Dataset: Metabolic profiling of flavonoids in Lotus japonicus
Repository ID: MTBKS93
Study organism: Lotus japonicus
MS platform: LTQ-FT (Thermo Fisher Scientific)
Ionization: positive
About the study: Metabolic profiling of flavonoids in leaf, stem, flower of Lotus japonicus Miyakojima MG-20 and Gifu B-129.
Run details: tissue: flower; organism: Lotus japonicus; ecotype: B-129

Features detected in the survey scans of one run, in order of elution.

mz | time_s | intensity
626.177 | 2353 | 8.6e3
561.865 | 2353 | 6.3e3
720.127 | 2356 | 3.3e4
603.093 | 2356 | 1.0e4
391.285 | 2356 | 9.9e3
334.151 | 2356 | 9.8e3
551.343 | 2356 | 8.8e3
243.541 | 2356 | 8.0e3
580.588 | 2356 | 6.8e3
440.069 | 2358 | 3.0e4
583.106 | 2358 | 3.0e4
989.496 | 2358 | 2.4e4
578.151 | 2358 | 2.4e4
615.044 | 2358 | 1.8e4
417.038 | 2358 | 1.7e4
290.049 | 2358 | 9.0e3
203.095 | 2358 | 8.0e3
232.553 | 2360 | 2.3e4
298.092 | 2360 | 1.4e4
303.048 | 2360 | 1.4e4
250.209 | 2360 | 9.9e3
439.565 | 2360 | 9.1e3
883.151 | 2360 | 6.5e3
382.029 | 2360 | 6.2e3
846.267 | 2363 | 3.3e4
304.641 | 2363 | 3.1e4
1102.659 | 2363 | 2.7e4
304.642 | 2363 | 2.5e4
881.135 | 2363 | 1.8e4
858.209 | 2363 | 1.2e4
305.142 | 2363 | 1.1e4
623.100 | 2363 | 7.8e3
375.227 | 2363 | 6.1e3
367.565 | 2363 | 4.5e3
764.313 | 2365 | 1.3e4
665.300 | 2365 | 1.2e4
381.036 | 2365 | 1.1e4
236.184 | 2365 | 1.0e4
203.093 | 2365 | 6.5e3
1077.183 | 2368 | 2.9e4
797.124 | 2368 | 2.6e4
435.092 | 2368 | 1.9e4
1123.743 | 2368 | 1.1e4
250.210 | 2368 | 9.6e3
1124.785 | 2368 | 6.3e3
501.092 | 2370 | 2.5e4
813.096 | 2370 | 2.3e4
821.091 | 2370 | 1.9e4
250.551 | 2370 | 1.6e4
660.344 | 2370 | 1.2e4
818.413 | 2370 | 1.1e4
1101.627 | 2370 | 8.4e3
260.113 | 2372 | 1.8e4
1087.393 | 2372 | 1.4e4
935.185 | 2372 | 1.1e4
950.173 | 2372 | 8.7e3
1118.680 | 2372 | 8.6e3
224.735 | 2372 | 6.3e3
379.039 | 2375 | 2.5e4
767.114 | 2375 | 1.8e4
474.601 | 2375 | 1.6e4
1176.524 | 2375 | 1.5e4
783.086 | 2375 | 9.7e3
729.318 | 2375 | 9.3e3
287.054 | 2375 | 8.1e3
707.137 | 2377 | 2.6e4
1215.214 | 2377 | 2.5e4
981.138 | 2377 | 1.9e4
746.308 | 2377 | 1.5e4
235.544 | 2377 | 1.3e4
746.344 | 2377 | 1.3e4
1076.460 | 2377 | 9.1e3
931.188 | 2379 | 3.4e4
471.083 | 2379 | 3.0e4
287.055 | 2379 | 2.9e4
914.235 | 2379 | 2.7e4
449.087 | 2379 | 1.0e4
919.145 | 2379 | 9.1e3
306.401 | 2379 | 9.1e3
223.486 | 2379 | 9.1e3
306.398 | 2379 | 8.0e3
306.394 | 2379 | 7.6e3
225.055 | 2382 | 2.3e4
459.590 | 2382 | 1.9e4
235.545 | 2382 | 1.3e4
1034.967 | 2382 | 1.3e4
810.878 | 2382 | 5.0e3
468.081 | 2384 | 2.7e4
1123.608 | 2384 | 2.4e4
959.122 | 2384 | 2.3e4
378.030 | 2384 | 1.9e4
540.613 | 2384 | 1.8e4
794.376 | 2384 | 1.5e4
449.126 | 2384 | 9.4e3
916.156 | 2384 | 9.0e3
551.343 | 2384 | 8.2e3
207.159 | 2384 | 6.7e3
260.116 | 2384 | 6.7e3
458.094 | 2384 | 6.3e3
961.118 | 2386 | 1.1e4
